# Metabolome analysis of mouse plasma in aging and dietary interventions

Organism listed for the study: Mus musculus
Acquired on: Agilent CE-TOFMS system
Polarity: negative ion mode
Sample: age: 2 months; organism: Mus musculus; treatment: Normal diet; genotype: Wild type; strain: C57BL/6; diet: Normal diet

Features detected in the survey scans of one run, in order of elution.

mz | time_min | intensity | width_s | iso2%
120.773 | 5.22 | 3.1e3 | 7 | -
60.619 | 5.23 | 3.6e3 | 3 | -
61.090 | 5.23 | 3.4e3 | 17 | -
194.984 | 5.23 | 1.6e3 | 49 | -
92.482 | 5.23 | 1.6e3 | 4 | -
61.898 | 5.23 | 1.5e3 | 8 | -
58.897 | 5.24 | 4.2e3 | 8 | -
60.854 | 5.24 | 2.9e3 | 9 | -
118.502 | 5.24 | 2.2e3 | 7 | -
118.756 | 5.25 | 1.9e3 | 3 | -
144.991 | 5.25 | 1.5e3 | 9 | -
121.420 | 5.26 | 2.1e3 | 5 | -
92.133 | 5.28 | 8.4e3 | 8 | -
60.800 | 5.28 | 3.1e3 | 9 | -
666.025 | 5.29 | 1.7e3 | 181 | -
61.646 | 5.29 | 1.5e3 | 4 | -
194.989 | 5.30 | 1.5e3 | 15 | -
118.306 | 5.31 | 2.2e3 | 5 | -
62.072 | 5.31 | 1.5e3 | 3 | -
137.048 | 5.32 | 2.1e3 | 73 | -
58.803 | 5.33 | 4.4e3 | 7 | -
62.032 | 5.33 | 2.5e3 | 9 | -
150.044 | 5.33 | 1.5e3 | 23 | -
60.166 | 5.34 | 7.3e3 | 31 | -
60.891 | 5.34 | 2.9e3 | 7 | -
60.220 | 5.37 | 6.8e3 | 9 | -
122.113 | 5.38 | 1.5e3 | 7 | -
60.094 | 5.39 | 1.0e4 | 23 | -
58.705 | 5.39 | 4.2e3 | 6 | -
124.036 | 5.39 | 2.6e3 | 17 | -
118.781 | 5.39 | 1.8e3 | 5 | -
137.044 | 5.39 | 1.7e3 | 9 | -
92.191 | 5.40 | 3.6e3 | 5 | -
77.994 | 5.40 | 3.0e3 | 31 | -
118.312 | 5.40 | 2.2e3 | 8 | -
61.318 | 5.40 | 2.1e3 | 7 | -
58.723 | 5.41 | 4.3e3 | 7 | -
61.364 | 5.41 | 2.2e3 | 6 | -
61.391 | 5.41 | 2.0e3 | 4 | -
118.123 | 5.42 | 2.2e3 | 3 | -
120.173 | 5.44 | 8.2e3 | 5 | -
60.474 | 5.44 | 4.3e3 | 4 | -
134.048 | 5.45 | 2.1e3 | 5 | -
696.027 | 5.48 | 1.5e3 | 33 | -
61.765 | 5.49 | 1.6e3 | 5 | -
61.090 | 5.50 | 3.3e3 | 5 | -
118.490 | 5.50 | 2.1e3 | 9 | -
61.336 | 5.51 | 2.1e3 | 6 | -
120.703 | 5.53 | 3.4e3 | 12 | -
119.650 | 5.55 | 1.5e4 | 9 | -
60.954 | 5.55 | 2.5e3 | 5 | -
118.889 | 5.55 | 1.8e3 | 5 | -
150.048 | 5.55 | 1.5e3 | 27 | -
123.994 | 5.58 | 2.2e3 | 5 | -
118.896 | 5.58 | 1.8e3 | 5 | -
77.023 | 5.59 | 1.5e3 | 10 | -
121.939 | 5.60 | 1.6e3 | 5 | -
120.173 | 5.61 | 8.7e3 | 7 | -
121.253 | 5.61 | 2.3e3 | 5 | -
61.829 | 5.61 | 1.5e3 | 7 | -
119.925 | 5.62 | 7.7e3 | 4 | -
121.869 | 5.63 | 1.7e3 | 8 | -
96.974 | 5.63 | 1.5e3 | 13 | -
60.659 | 5.64 | 3.5e3 | 9 | -
106.022 | 5.64 | 1.8e3 | 7 | -
120.211 | 5.65 | 6.8e3 | 5 | -
144.996 | 5.68 | 1.5e3 | 37 | -
92.163 | 5.69 | 4.6e3 | 5 | -
121.138 | 5.69 | 2.9e3 | 6 | -
120.422 | 5.70 | 5.0e3 | 8 | -
120.479 | 5.70 | 4.5e3 | 5 | -
60.632 | 5.70 | 3.5e3 | 5 | -
61.372 | 5.70 | 2.1e3 | 11 | -
61.701 | 5.70 | 1.8e3 | 4 | -
106.026 | 5.70 | 1.8e3 | 7 | -
92.560 | 5.70 | 1.5e3 | 5 | -
123.989 | 5.71 | 2.2e3 | 9 | -
59.693 | 5.72 | 1.3e4 | 5 | -
61.815 | 5.72 | 1.5e3 | 9 | -
60.352 | 5.73 | 5.2e3 | 6 | -
121.695 | 5.73 | 1.7e3 | 8 | -
119.955 | 5.74 | 7.7e3 | 7 | -
96.970 | 5.74 | 1.6e3 | 50 | -
92.133 | 5.75 | 8.3e3 | 35 | -
92.537 | 5.75 | 1.6e3 | 5 | -
60.446 | 5.77 | 4.5e3 | 9 | -
60.582 | 5.77 | 3.9e3 | 7 | -
121.625 | 5.77 | 1.9e3 | 7 | -
61.519 | 5.77 | 1.8e3 | 7 | -
58.937 | 5.78 | 4.7e3 | 7 | -
92.191 | 5.78 | 3.9e3 | 5 | -
92.314 | 5.78 | 2.6e3 | 6 | -
121.253 | 5.78 | 2.5e3 | 6 | -
106.022 | 5.78 | 1.9e3 | 6 | -
92.402 | 5.79 | 2.3e3 | 7 | -
58.469 | 5.79 | 2.0e3 | 7 | -
118.971 | 5.80 | 1.8e3 | 9 | -
60.185 | 5.81 | 7.1e3 | 10 | -
60.505 | 5.81 | 4.2e3 | 3 | -
60.845 | 5.82 | 2.9e3 | 5 | -
120.882 | 5.83 | 2.8e3 | 8 | -
120.920 | 5.83 | 2.7e3 | 5 | -
152.064 | 5.83 | 2.4e3 | 35 | -
92.386 | 5.83 | 2.2e3 | 5 | -
121.792 | 5.83 | 1.5e3 | 7 | -
61.327 | 5.84 | 2.1e3 | 5 | -
118.199 | 5.85 | 2.3e3 | 5 | -
60.383 | 5.89 | 4.9e3 | 5 | -
61.751 | 5.89 | 1.6e3 | 5 | -
118.819 | 5.91 | 1.7e3 | 8 | -
121.612 | 5.91 | 1.7e3 | 8 | -
58.745 | 5.92 | 4.3e3 | 4 | -
60.591 | 5.93 | 3.7e3 | 8 | -
92.191 | 5.93 | 3.7e3 | 5 | -
121.869 | 5.93 | 1.5e3 | 6 | -
119.720 | 5.94 | 1.1e4 | 5 | -
124.036 | 5.94 | 2.4e3 | 20 | -
61.259 | 5.94 | 2.2e3 | 7 | -
123.994 | 5.94 | 2.0e3 | 7 | -
75.980 | 5.94 | 2.0e3 | 13 | -
121.458 | 5.94 | 1.9e3 | 5 | -
121.586 | 5.94 | 1.9e3 | 7 | -
117.972 | 5.94 | 1.7e3 | 5 | -
60.093 | 5.96 | 1.0e4 | 3 | -
61.673 | 5.96 | 1.6e3 | 4 | -
60.148 | 5.97 | 7.3e3 | 6 | -
60.311 | 5.97 | 5.5e3 | 3 | -
58.972 | 5.97 | 4.5e3 | 7 | -
77.995 | 5.97 | 3.2e3 | 576 | -
121.143 | 5.97 | 3.0e3 | 6 | -
92.291 | 5.97 | 2.9e3 | 11 | -
60.795 | 5.98 | 3.2e3 | 7 | -
121.933 | 5.98 | 1.6e3 | 7 | -
134.047 | 5.99 | 2.1e3 | 8 | -
61.482 | 5.99 | 1.8e3 | 10 | -
123.989 | 6.00 | 2.4e3 | 15 | -
92.470 | 6.00 | 1.8e3 | 3 | -
62.024 | 6.01 | 2.5e3 | 7 | -
58.616 | 6.02 | 3.8e3 | 6 | -
120.619 | 6.02 | 3.7e3 | 6 | -
121.201 | 6.02 | 2.5e3 | 7 | -
120.658 | 6.06 | 3.5e3 | 5 | -
121.439 | 6.06 | 2.1e3 | 4 | -
121.663 | 6.06 | 1.7e3 | 6 | -
61.281 | 6.07 | 2.3e3 | 6 | -
121.573 | 6.07 | 1.9e3 | 7 | -
121.702 | 6.08 | 1.6e3 | 7 | -
92.147 | 6.10 | 8.0e3 | 8 | -
60.284 | 6.10 | 5.6e3 | 5 | -
120.971 | 6.10 | 2.6e3 | 5 | -
75.983 | 6.10 | 1.6e3 | 7 | -
59.842 | 6.11 | 9.3e3 | 7 | -
120.173 | 6.11 | 8.1e3 | 5 | -
61.820 | 6.11 | 1.6e3 | 5 | -
61.308 | 6.12 | 2.2e3 | 5 | -
121.407 | 6.12 | 2.1e3 | 11 | -
106.026 | 6.12 | 1.7e3 | 5 | -
61.701 | 6.12 | 1.5e3 | 5 | -
120.786 | 6.13 | 3.1e3 | 6 | -
59.788 | 6.14 | 1.1e4 | 9 | -
61.601 | 6.14 | 1.8e3 | 5 | -
60.148 | 6.17 | 7.4e3 | 5 | -
60.166 | 6.17 | 7.3e3 | 47 | -
61.113 | 6.17 | 2.8e3 | 3 | -
118.876 | 6.17 | 1.8e3 | 7 | -
120.626 | 6.18 | 3.8e3 | 7 | -
61.163 | 6.18 | 2.5e3 | 7 | -
120.473 | 6.19 | 4.7e3 | 5 | -
121.144 | 6.19 | 3.1e3 | 6 | -
92.191 | 6.20 | 3.6e3 | 5 | -
92.219 | 6.20 | 3.5e3 | 5 | -
62.024 | 6.20 | 2.4e3 | 5 | -
75.980 | 6.20 | 1.8e3 | 18 | -
194.989 | 6.20 | 1.5e3 | 9 | -
60.234 | 6.21 | 6.2e3 | 11 | -
118.287 | 6.21 | 2.2e3 | 6 | -
152.060 | 6.21 | 1.9e3 | 5 | -
61.491 | 6.21 | 1.8e3 | 5 | -
121.676 | 6.22 | 1.8e3 | 11 | -
60.093 | 6.23 | 1.0e4 | 19 | -
120.728 | 6.23 | 3.4e3 | 13 | -
124.036 | 6.23 | 2.4e3 | 11 | -
120.882 | 6.24 | 2.9e3 | 7 | -
61.838 | 6.26 | 1.5e3 | 7 | -
60.130 | 6.27 | 9.1e3 | 8 | -
61.477 | 6.27 | 1.9e3 | 10 | -
59.983 | 6.29 | 1.4e4 | 30 | -
58.848 | 6.30 | 4.2e3 | 3 | -
60.501 | 6.30 | 4.1e3 | 7 | -
92.414 | 6.30 | 2.1e3 | 9 | -
121.631 | 6.30 | 1.9e3 | 7 | -
119.720 | 6.31 | 1.2e4 | 5 | -
61.833 | 6.31 | 1.6e3 | 7 | -
59.851 | 6.32 | 9.5e3 | 6 | -
59.914 | 6.32 | 8.3e3 | 5 | -
58.954 | 6.32 | 4.7e3 | 7 | -
194.989 | 6.32 | 1.5e3 | 5 | -
122.042 | 6.33 | 3.0e3 | 6 | -
61.336 | 6.33 | 2.1e3 | 7 | -
682.020 | 6.33 | 1.9e3 | 22 | -
